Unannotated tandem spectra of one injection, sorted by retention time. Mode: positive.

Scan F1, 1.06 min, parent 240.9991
mz=65.9168 | int=4.0
mz=97.9967 | int=4.3
mz=116.9276 | int=4.1
mz=116.9664 | int=4.5
mz=124.1149 | int=4.3
mz=127.0768 | int=4.2
mz=140.9673 | int=5.2
mz=161.9652 | int=5.4
mz=162.9736 | int=100.0
mz=163.9774 | int=13.0
mz=180.0058 | int=4.6
mz=180.9576 | int=4.4
mz=180.9817 | int=24.9
mz=181.9925 | int=4.3
mz=187.1130 | int=4.7
mz=190.9616 | int=5.5
mz=199.0010 | int=4.1
mz=201.1894 | int=4.5
mz=216.9677 | int=4.4
mz=217.9596 | int=4.5
mz=231.9361 | int=4.4
mz=239.1257 | int=5.1

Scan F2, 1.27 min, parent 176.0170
mz=97.9942 | int=100.0
mz=99.9913 | int=16.6
mz=100.0750 | int=15.2
mz=100.9282 | int=8.6
mz=101.0030 | int=23.8
mz=106.9992 | int=71.7
mz=107.9991 | int=25.5
mz=109.9860 | int=8.2
mz=115.9848 | int=7.7
mz=116.0039 | int=54.9
mz=117.0089 | int=9.4
mz=129.0565 | int=7.3
mz=134.9538 | int=8.9
mz=137.0010 | int=60.8
mz=138.0029 | int=29.0
mz=138.9986 | int=7.5
mz=139.0599 | int=10.7
mz=141.1399 | int=10.8
mz=146.0071 | int=45.6
mz=146.0838 | int=7.9
mz=146.9848 | int=7.7
mz=147.0041 | int=10.3
mz=148.0023 | int=8.4
mz=151.0833 | int=9.8
mz=155.0177 | int=10.5
mz=156.9764 | int=8.7
mz=158.0179 | int=10.3
mz=162.9745 | int=7.5

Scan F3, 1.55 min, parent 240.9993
mz=116.9685 | int=5.5
mz=131.9688 | int=7.2
mz=133.0800 | int=5.8
mz=136.9789 | int=6.4
mz=139.0692 | int=6.3
mz=151.9700 | int=6.5
mz=152.9530 | int=6.3
mz=162.0611 | int=6.0
mz=162.9733 | int=100.0
mz=164.9667 | int=11.7
mz=170.0153 | int=7.6
mz=170.0439 | int=6.3
mz=175.9727 | int=5.6
mz=179.9737 | int=5.9
mz=180.9838 | int=33.1
mz=181.9844 | int=6.0
mz=182.9830 | int=5.4
mz=193.9307 | int=5.4
mz=201.0397 | int=7.6
mz=201.9777 | int=7.7
mz=202.0512 | int=5.6
mz=204.9185 | int=7.5
mz=209.0500 | int=5.5
mz=218.1476 | int=5.4
mz=219.0127 | int=6.3
mz=232.9130 | int=6.2
mz=238.9748 | int=6.2
mz=239.1255 | int=8.6

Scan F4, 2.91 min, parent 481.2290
mz=162.0001 | int=22.9
mz=167.0691 | int=33.6
mz=168.0711 | int=24.4
mz=189.0616 | int=26.3
mz=190.0699 | int=23.3
mz=192.0864 | int=25.6
mz=193.0820 | int=30.1
mz=197.0805 | int=34.7
mz=223.0910 | int=80.5
mz=239.0907 | int=30.5
mz=240.0897 | int=26.7
mz=249.0856 | int=22.9
mz=253.1076 | int=34.0
mz=262.1143 | int=29.0
mz=265.1056 | int=45.8
mz=291.1185 | int=24.4
mz=309.0947 | int=31.3
mz=319.1167 | int=23.3
mz=321.0980 | int=33.2
mz=333.1312 | int=90.8
mz=349.1300 | int=32.4
mz=351.1433 | int=25.6
mz=352.1313 | int=26.3
mz=363.1404 | int=67.5
mz=389.1457 | int=33.6
mz=407.1708 | int=27.5
mz=435.1657 | int=25.2
mz=479.1869 | int=100.0

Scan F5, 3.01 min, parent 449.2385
mz=147.0112 | int=10.2
mz=189.0918 | int=12.5
mz=190.1018 | int=9.2
mz=193.0824 | int=8.5
mz=207.0992 | int=14.1
mz=211.0556 | int=8.1
mz=219.0631 | int=13.7
mz=223.0907 | int=13.0
mz=237.1060 | int=7.9
mz=241.1054 | int=8.5
mz=264.1334 | int=10.3
mz=291.1233 | int=14.7
mz=317.1340 | int=25.0
mz=333.1872 | int=8.4
mz=335.1026 | int=9.1
mz=345.1714 | int=8.2
mz=349.1617 | int=8.4
mz=360.1862 | int=8.1
mz=373.1649 | int=8.6
mz=374.1590 | int=13.6
mz=379.1560 | int=9.1
mz=401.1502 | int=7.9
mz=403.1718 | int=28.8
mz=405.1899 | int=15.1
mz=419.1407 | int=10.7
mz=431.2032 | int=17.3
mz=433.2284 | int=14.4
mz=447.1990 | int=100.0

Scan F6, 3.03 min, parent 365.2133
mz=131.0841 | int=35.0
mz=141.0689 | int=29.4
mz=149.0563 | int=28.4
mz=149.0937 | int=49.3
mz=151.0465 | int=30.5
mz=159.0787 | int=42.6
mz=161.1012 | int=29.4
mz=163.1065 | int=42.6
mz=175.0736 | int=28.9
mz=183.0733 | int=29.4
mz=185.1004 | int=39.1
mz=203.1134 | int=31.0
mz=206.1225 | int=27.4
mz=213.0979 | int=47.2
mz=215.1072 | int=33.5
mz=221.1274 | int=27.9
mz=247.1296 | int=31.5
mz=303.1537 | int=34.5
mz=306.1575 | int=27.9
mz=319.1507 | int=27.4
mz=322.1780 | int=30.5
mz=327.1590 | int=37.6
mz=329.1773 | int=34.5
mz=331.1924 | int=42.1
mz=335.2191 | int=28.4
mz=345.1770 | int=32.5
mz=350.2083 | int=42.1
mz=363.1784 | int=100.0

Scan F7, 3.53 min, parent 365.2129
mz=109.0675 | int=22.3
mz=110.0382 | int=20.8
mz=131.0880 | int=25.4
mz=134.0277 | int=20.1
mz=135.9028 | int=21.2
mz=147.0379 | int=24.4
mz=152.1322 | int=20.1
mz=187.1104 | int=19.4
mz=206.1320 | int=35.0
mz=207.0967 | int=19.4
mz=219.1014 | int=65.0
mz=222.1608 | int=21.5
mz=235.0930 | int=43.4
mz=237.1174 | int=33.2
mz=247.1293 | int=24.7
mz=249.1083 | int=65.7
mz=250.1127 | int=24.0
mz=275.1280 | int=23.7
mz=276.1328 | int=100.0
mz=277.0998 | int=35.0
mz=277.1309 | int=20.5
mz=285.1486 | int=29.0
mz=289.1405 | int=24.0
mz=294.0966 | int=21.2
mz=305.1367 | int=78.4
mz=306.1339 | int=20.5
mz=331.1879 | int=33.9
mz=363.1787 | int=26.1

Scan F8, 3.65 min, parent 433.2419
mz=215.1044 | int=19.4
mz=219.0990 | int=29.2
mz=233.1164 | int=19.0
mz=235.0893 | int=20.1
mz=247.0925 | int=27.0
mz=251.0902 | int=19.4
mz=259.0960 | int=17.9
mz=261.1109 | int=43.2
mz=274.1107 | int=19.4
mz=275.1257 | int=24.8
mz=291.1224 | int=17.7
mz=299.1219 | int=50.1
mz=301.1404 | int=78.4
mz=302.1487 | int=20.5
mz=315.1569 | int=24.2
mz=329.1723 | int=25.5
mz=331.1490 | int=39.3
mz=345.1306 | int=19.7
mz=345.1596 | int=18.8
mz=385.1593 | int=65.9
mz=386.1650 | int=38.9
mz=387.1761 | int=68.1
mz=388.1808 | int=24.2
mz=389.1595 | int=18.4
mz=389.1912 | int=17.9
mz=399.2122 | int=44.5
mz=400.2155 | int=37.4
mz=431.2039 | int=100.0

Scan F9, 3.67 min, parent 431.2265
mz=110.0338 | int=18.8
mz=175.0350 | int=19.8
mz=179.0682 | int=20.2
mz=189.0878 | int=22.6
mz=191.0672 | int=20.5
mz=219.0994 | int=20.7
mz=261.1068 | int=21.4
mz=273.1143 | int=24.0
mz=291.1211 | int=28.9
mz=299.1240 | int=42.3
mz=300.1299 | int=31.1
mz=301.1401 | int=31.1
mz=302.1468 | int=16.5
mz=303.1538 | int=43.5
mz=330.1743 | int=17.6
mz=331.1440 | int=20.9
mz=345.1258 | int=16.9
mz=357.1692 | int=18.3
mz=371.1827 | int=18.8
mz=385.1625 | int=100.0
mz=386.1636 | int=37.9
mz=387.1793 | int=28.5
mz=397.1978 | int=30.3
mz=398.1971 | int=16.7
mz=399.2166 | int=57.2
mz=400.2162 | int=16.7
mz=415.2039 | int=25.9
mz=429.1927 | int=16.0

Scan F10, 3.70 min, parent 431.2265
mz=147.0423 | int=27.7
mz=159.0399 | int=31.6
mz=175.0522 | int=22.5
mz=179.0692 | int=30.8
mz=187.0726 | int=28.1
mz=203.0678 | int=23.3
mz=203.1018 | int=24.9
mz=219.0973 | int=26.5
mz=233.1143 | int=33.6
mz=245.1155 | int=31.2
mz=259.0955 | int=68.0
mz=275.1201 | int=28.1
mz=290.1129 | int=41.1
mz=291.1183 | int=43.5
mz=299.1235 | int=67.2
mz=301.1453 | int=32.4
mz=329.1720 | int=32.0
mz=331.1471 | int=38.4
mz=347.1499 | int=33.6
mz=371.1748 | int=24.9
mz=385.1635 | int=81.0
mz=386.1668 | int=37.2
mz=387.1772 | int=100.0
mz=388.1717 | int=26.1
mz=397.1958 | int=31.6
mz=399.2142 | int=43.1
mz=413.1884 | int=30.4
mz=415.2056 | int=28.5

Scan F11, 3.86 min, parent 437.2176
mz=111.9881 | int=29.6
mz=122.8542 | int=33.9
mz=133.0271 | int=29.6
mz=134.9737 | int=29.6
mz=139.0784 | int=33.3
mz=163.0149 | int=27.9
mz=163.0733 | int=29.0
mz=184.0762 | int=27.9
mz=207.0720 | int=29.6
mz=213.0512 | int=32.2
mz=237.1077 | int=28.5
mz=241.1453 | int=28.5
mz=251.0038 | int=27.9
mz=265.0946 | int=27.9
mz=273.1782 | int=28.5
mz=275.1224 | int=37.1
mz=276.1334 | int=33.9
mz=289.1790 | int=52.1
mz=291.1268 | int=55.4
mz=303.1564 | int=53.7
mz=321.1053 | int=32.2
mz=340.2109 | int=27.9
mz=403.2074 | int=47.9
mz=417.2359 | int=30.7
mz=417.2739 | int=29.6
mz=418.2284 | int=27.9
mz=434.2605 | int=36.5
mz=435.2342 | int=100.0

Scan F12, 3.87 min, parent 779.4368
mz=219.0979 | int=5.5
mz=357.1969 | int=4.4
mz=365.1938 | int=11.6
mz=433.2146 | int=5.1
mz=434.2216 | int=4.0
mz=437.1938 | int=100.0
mz=438.1957 | int=25.0
mz=449.2180 | int=4.8

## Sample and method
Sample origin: Cyanobacteria
MS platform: maXis
Preparation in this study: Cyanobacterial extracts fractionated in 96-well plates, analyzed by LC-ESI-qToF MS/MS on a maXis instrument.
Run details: method: LC-ESI-qToF MS/MS, maXis
Study: Cyanobacteria
